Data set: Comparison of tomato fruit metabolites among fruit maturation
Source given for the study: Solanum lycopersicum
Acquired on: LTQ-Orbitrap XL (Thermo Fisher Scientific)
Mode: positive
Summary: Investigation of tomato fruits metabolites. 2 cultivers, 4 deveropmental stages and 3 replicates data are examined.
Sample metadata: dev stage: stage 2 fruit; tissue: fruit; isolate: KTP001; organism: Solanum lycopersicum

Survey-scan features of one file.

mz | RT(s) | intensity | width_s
327.075 | 4378 | 3.6e4 | 16
784.585 | 4390 | 9.3e4 | 131
199.184 | 4390 | 4.8e4 | 18
113.132 | 4403 | 5.8e4 | 58
261.148 | 4403 | 3.3e4 | 25
327.099 | 4403 | 3.3e4 | 10
279.159 | 4405 | 6.5e4 | 27
785.589 | 4405 | 5.1e4 | 113
149.023 | 4407 | 8.0e4 | 27
195.088 | 4413 | 7.4e4 | 62
327.090 | 4421 | 3.5e4 | 16
235.186 | 4425 | 5.0e4 | 60
199.184 | 4430 | 4.5e4 | 10
327.080 | 4438 | 4.1e4 | 11
199.181 | 4440 | 7.0e4 | 9
577.793 | 4440 | 3.3e4 | 13
327.075 | 4442 | 3.9e4 | 17
321.315 | 4443 | 3.7e4 | 20
235.174 | 4447 | 4.4e4 | 18
235.175 | 4449 | 5.1e4 | 25
327.084 | 4450 | 4.8e4 | 29
577.492 | 4450 | 3.5e4 | 13
327.090 | 4452 | 4.3e4 | 22
327.076 | 4454 | 4.3e4 | 9
327.099 | 4462 | 4.4e4 | 17
577.735 | 4462 | 3.2e4 | 15
199.186 | 4463 | 5.5e4 | 34
199.189 | 4491 | 4.8e4 | 23
235.185 | 4495 | 6.8e4 | 33
327.097 | 4497 | 3.2e4 | 19
235.175 | 4502 | 5.4e4 | 14
327.092 | 4502 | 3.3e4 | 12
235.173 | 4506 | 4.1e4 | 23
327.104 | 4512 | 4.1e4 | 10
534.937 | 4516 | 5.0e4 | 25
540.947 | 4518 | 5.9e4 | 10
195.088 | 4520 | 6.4e4 | 185
327.107 | 4522 | 4.8e4 | 21
818.412 | 4530 | 4.2e4 | 12
235.176 | 4537 | 5.6e4 | 45
